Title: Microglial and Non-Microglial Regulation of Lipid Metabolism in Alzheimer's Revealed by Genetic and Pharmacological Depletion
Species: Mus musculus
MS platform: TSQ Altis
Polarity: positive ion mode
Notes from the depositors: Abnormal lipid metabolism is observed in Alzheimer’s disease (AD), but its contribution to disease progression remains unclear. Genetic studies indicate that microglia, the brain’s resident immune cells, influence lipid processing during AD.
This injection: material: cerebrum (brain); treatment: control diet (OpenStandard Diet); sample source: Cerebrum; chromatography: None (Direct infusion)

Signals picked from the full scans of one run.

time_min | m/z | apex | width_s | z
1.15 | 922.7 | 2.3e5 | 6 | -
1.15 | 927.7 | 2.2e5 | 45 | -
1.15 | 963.5 | 1.9e5 | 10 | -
1.15 | 600.8 | 1.8e5 | 10 | -
1.15 | 615.2 | 1.8e5 | 11 | -
1.15 | 664.6 | 1.6e5 | 19 | -
1.15 | 610.7 | 1.5e5 | 14 | -
1.16 | 913.7 | 5.1e5 | 49 | -
1.16 | 727.6 | 4.2e5 | 31 | -
1.16 | 721.4 | 3.7e5 | 26 | -
1.16 | 601.6 | 2.5e5 | 6 | -
1.16 | 973.5 | 2.5e5 | 22 | -
1.16 | 706.8 | 2.5e5 | 10 | -
1.16 | 891.1 | 2.5e5 | 10 | -
1.16 | 863.3 | 2.4e5 | 15 | -
1.16 | 950.0 | 2.4e5 | 32 | -
1.16 | 872.9 | 2.4e5 | 5 | -
1.16 | 980.7 | 2.4e5 | 48 | -
1.16 | 979.0 | 2.3e5 | 26 | -
1.16 | 719.1 | 2.3e5 | 8 | -
1.16 | 939.8 | 2.1e5 | 10 | -
1.16 | 677.8 | 2.0e5 | 4 | -
1.16 | 648.4 | 2.0e5 | 16 | -
1.16 | 622.5 | 1.9e5 | 10 | -
1.16 | 651.8 | 1.8e5 | 7 | -
1.16 | 625.9 | 1.3e5 | 36 | -
1.18 | 691.8 | 3.2e5 | 17 | -
1.18 | 905.8 | 2.9e5 | 34 | -
1.18 | 956.7 | 2.5e5 | 14 | -
1.18 | 892.0 | 2.4e5 | 7 | -
1.18 | 917.8 | 2.4e5 | 67 | -
1.18 | 952.9 | 2.2e5 | 14 | -
1.18 | 882.2 | 2.2e5 | 19 | -
1.18 | 665.0 | 1.6e5 | 15 | -
1.18 | 650.1 | 1.6e5 | 21 | -
1.19 | 870.7 | 3.7e5 | 63 | -
1.19 | 637.2 | 2.3e5 | 45 | -
1.19 | 919.2 | 2.2e5 | 39 | -
1.19 | 959.7 | 2.2e5 | 14 | -
1.19 | 609.3 | 2.2e5 | 22 | -
